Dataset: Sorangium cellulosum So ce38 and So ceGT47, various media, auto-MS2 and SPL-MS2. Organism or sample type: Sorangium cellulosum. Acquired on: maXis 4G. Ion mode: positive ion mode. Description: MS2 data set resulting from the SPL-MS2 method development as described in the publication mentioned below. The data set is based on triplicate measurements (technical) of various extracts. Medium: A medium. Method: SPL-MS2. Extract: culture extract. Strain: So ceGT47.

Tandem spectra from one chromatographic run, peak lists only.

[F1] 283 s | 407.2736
ProductMz = 166.0865 167.0912 186.0924 197.1286 198.1125 225.1225 232.0965 233.1656 243.1338 244.1088 244.1369 279.1706 280.1725 345.1807 346.1857 390.2034 391.1867
I(rel) = 277 41 94 189 130 212 179 57 999 41 87 556 79 153 41 59 130

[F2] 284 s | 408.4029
ProductMz = 166.0870 167.0901 186.0927 197.1285 198.1133 225.1232 232.0968 233.1652 243.1339 244.1374 279.1700 280.1732 345.1803 390.2037 391.1862
I(rel) = 155 54 40 199 68 178 99 45 999 86 473 89 130 57 58

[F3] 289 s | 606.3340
ProductMz = 199.1082 219.1495 227.1031 244.1293 245.1325 247.1441 248.1469 277.1189 356.1452 357.2115 392.1811 455.2132 532.2524 542.2855 542.5369 550.2730 550.7748 568.2960
I(rel) = 97 181 329 999 263 382 87 104 130 132 562 112 101 193 130 261 209 93

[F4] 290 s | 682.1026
ProductMz = 219.1505 228.1342 229.1371 254.1488 257.1251 282.1444 299.1718 300.1741 356.1450 367.2330 368.1591 384.2589 385.1833 412.2541 455.2126 476.7398 477.2405 568.2946
I(rel) = 88 488 94 101 150 79 999 147 183 158 110 131 87 167 209 247 187 95

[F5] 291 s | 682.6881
ProductMz = 228.1344 299.1707 300.1738 356.1444 367.2331 384.2605 385.1826 412.2558 455.2097 467.7370 476.7405 477.2419 525.6274 526.2933 533.2845 533.7823 562.5432 638.8440
I(rel) = 447 999 163 182 138 122 148 126 183 129 369 124 140 109 156 128 118 102

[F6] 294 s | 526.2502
ProductMz = 191.1187 199.1075 201.0870 219.1131 227.1029 242.1862 249.1236 277.1184 347.1919 372.7000 374.1700 375.1735 417.2229 417.7246 459.2590 460.2733 487.2546 518.2950
I(rel) = 342 209 129 144 843 162 130 250 392 263 698 140 999 278 137 141 161 136

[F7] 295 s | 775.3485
ProductMz = 185.1658 213.1598 214.1626 312.2275 313.2309 397.3167 417.2223 425.3102 554.2582 562.7700 563.2707 563.7706 564.2728 571.2804 619.3110 619.8124 620.3137 686.3101
I(rel) = 95 594 82 999 166 102 67 127 82 737 528 74 76 190 327 210 134 72

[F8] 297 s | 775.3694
ProductMz = 185.1655 213.1601 214.1632 312.2278 313.2308 425.3115 480.2435 526.2762 543.9687 544.3033 554.2562 562.7695 563.2688 563.7696 571.2804 619.3117 619.8105 620.3121
I(rel) = 170 607 126 999 163 206 134 199 120 162 121 735 527 287 207 276 280 130

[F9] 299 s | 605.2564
ProductMz = 263.1383 283.0598 475.2549 490.7476 491.2500 493.2693 499.2619 499.7619 500.5982 513.3065 515.7775 516.2917 534.2618 534.7605 544.3008 548.2858 548.6229 548.9557
I(rel) = 914 423 431 538 624 807 999 624 483 576 436 611 598 483 495 483 939 444

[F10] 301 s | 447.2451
ProductMz = 169.0981 187.1089 188.0711 203.1399 205.0967 217.1337 245.1284 246.1306 282.1839 300.1918 301.1945 303.1399 316.1652 317.1692 332.6596
I(rel) = 180 63 62 146 60 422 455 90 41 999 165 41 135 41 43

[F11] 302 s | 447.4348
ProductMz = 169.0980 187.1106 188.0706 203.1397 217.1345 218.1363 245.1289 246.1325 247.1076 282.1817 300.1917 301.1950 302.1971 316.1646 317.1699 334.1790 382.2048 420.7618
I(rel) = 230 52 79 110 336 51 497 97 40 44 999 179 44 148 42 44 41 61

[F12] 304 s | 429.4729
ProductMz = 185.1031 195.1124 212.1397 213.1233 217.1333 218.1371 237.1347 245.1282 254.1614 282.1529 352.1989 353.2008 359.2084 369.2246 370.2279 383.2182 401.2285 402.2306
I(rel) = 215 87 128 626 713 152 188 136 999 77 219 89 76 314 75 78 350 74

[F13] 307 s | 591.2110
ProductMz = 169.1339 197.1285 198.1321 211.1449 217.1376 245.1313 249.1269 328.1679 342.1856 346.1795 347.1819 348.1791 353.6728 382.1909 429.2668 459.2619
I(rel) = 210 357 81 51 275 131 163 60 62 999 262 88 47 85 40 53

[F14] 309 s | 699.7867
ProductMz = 199.1082 227.1031 356.1449 453.7386 455.2117 458.7295 467.7354 518.2343 536.2739 541.2691 598.2897 598.7840 599.2840 607.2958 607.7969 608.2990 608.7983 646.2924
I(rel) = 67 150 175 54 139 91 137 130 60 105 103 101 84 999 629 212 96 65

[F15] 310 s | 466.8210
ProductMz = 199.1084 213.1232 221.1273 227.1033 229.1153 242.1516 249.0969 259.0930 266.1204 349.1624 350.1475 356.1438 357.1475 358.1578 417.2085 445.7255 455.2149 458.7273
I(rel) = 195 193 245 663 205 193 442 183 181 207 264 999 338 193 171 176 300 243

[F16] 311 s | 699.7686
ProductMz = 199.1076 227.1031 356.1450 417.2113 455.2119 456.2157 458.7293 467.7324 518.2328 536.2742 541.2668 598.2885 598.7837 599.2875 607.2955 607.7961 608.2974 646.2924
I(rel) = 58 117 233 54 131 60 54 100 115 60 79 117 89 54 999 625 194 67

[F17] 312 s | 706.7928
ProductMz = 185.1655 203.1390 213.1602 216.0987 258.1072 295.1383 313.1505 329.1804 410.2397 412.2185 428.2495 429.2513 513.3379 540.2758 541.3327 607.2949 669.3182 670.3223
I(rel) = 286 362 358 274 301 228 523 343 441 573 999 279 317 399 858 265 640 272

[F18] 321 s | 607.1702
ProductMz = 183.1501 211.1435 251.1496 344.1448 382.1898 383.1921 392.2202 393.2208 397.2231 402.2140 436.7425 437.7341 450.7400 495.2732 496.2764 535.6411 547.5563 600.8383
I(rel) = 192 216 125 155 999 197 280 119 138 170 123 111 141 523 251 110 116 139

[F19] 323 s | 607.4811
ProductMz = 183.1485 211.1435 279.1444 327.1672 366.2128 382.1898 383.1937 392.2169 437.7267 485.2784 485.7793 495.2736 502.2481 520.2895 543.7670 552.7717 595.3163 600.3049
I(rel) = 141 288 148 151 175 999 224 366 142 156 132 513 170 300 151 187 218 155

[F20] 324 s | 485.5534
ProductMz = 199.1080 227.1025 239.1511 258.1581 286.1545 288.1330 298.1168 316.1288 328.1986 334.6762 335.1809 340.1848 345.2241 413.1823 425.2291 428.7367 429.2382 444.2918
I(rel) = 476 547 321 270 129 266 135 188 214 119 119 114 240 193 120 999 729 410

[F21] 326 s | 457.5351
ProductMz = 185.1653 186.1687 199.1819 213.1606 214.1639 245.1862 246.1883 281.2210 326.2422 344.2539
I(rel) = 857 119 44 999 131 725 77 45 49 75

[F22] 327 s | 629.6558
ProductMz = 199.1804 215.1031 227.1754 228.1780 229.1162 247.1287 270.1823 272.1241 284.1966 285.2006 355.2696 356.2711 383.2640 384.2660 385.2074 403.2193 498.2922 516.2995
I(rel) = 458 87 525 160 123 631 130 215 999 129 420 130 260 118 135 224 205 103

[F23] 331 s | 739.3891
ProductMz = 199.1810 227.1754 257.1245 299.1714 341.2180 356.1454 367.1719 384.2597 385.1823 412.2545 413.2579 455.2128 476.7388 477.2410 497.3446 525.3373 568.2945 696.3530
I(rel) = 380 358 262 572 857 334 185 268 283 999 313 462 300 178 273 244 265 197

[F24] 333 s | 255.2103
ProductMz = 171.0820 181.0657 182.0705 198.0677 199.0758 200.0795 209.0642 210.0667 227.0707 228.0737 237.0551 238.0571
I(rel) = 72 251 47 41 999 115 42 41 845 125 363 40

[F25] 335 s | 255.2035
ProductMz = 171.0805 181.0652 198.0673 199.0760 200.0789 209.0610 210.0673 227.0706 228.0739 237.0550 238.0582
I(rel) = 51 204 43 999 145 56 44 783 94 360 55

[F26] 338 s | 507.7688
ProductMz = 199.1812 201.1241 229.1188 255.0654 256.0678
I(rel) = 43 64 102 999 139

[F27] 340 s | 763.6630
ProductMz = 169.0981 229.1191 282.1813 316.1660 376.1851 387.2233 388.1484 388.2272 431.1908 473.2379 510.2898 534.2902 535.2939 544.2744 545.2775 629.3646 657.3587 658.3605
I(rel) = 92 102 230 106 198 999 78 194 83 96 119 165 77 279 103 108 245 101

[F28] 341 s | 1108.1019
ProductMz = 163.0603 259.0808 295.1037 321.0816 339.0912 381.3140 421.3448 422.3490 423.3583 439.3558 440.3587 457.3658 458.3691 571.3975 615.3881 616.3920 633.3954 762.4033
I(rel) = 67 77 106 76 67 62 592 259 82 999 353 489 170 88 84 61 105 87

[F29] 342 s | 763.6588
ProductMz = 219.1333 229.1191 282.1803 316.1674 376.1853 387.2236 388.2245 431.1909 473.2399 510.2906 526.2669 534.2901 544.2750 545.2781 577.3093 629.3577 657.3572 658.3606
I(rel) = 117 148 224 101 148 999 196 97 148 189 112 236 256 132 112 96 307 118

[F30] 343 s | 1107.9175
ProductMz = 259.0808 295.1013 313.2507 321.0809 331.2575 381.3132 387.2206 421.3466 422.3493 439.3559 440.3581 441.3631 457.3668 458.3699 571.3995 598.3857 615.3854 633.4020
I(rel) = 107 49 52 93 48 92 55 358 186 999 207 56 264 125 75 54 104 48
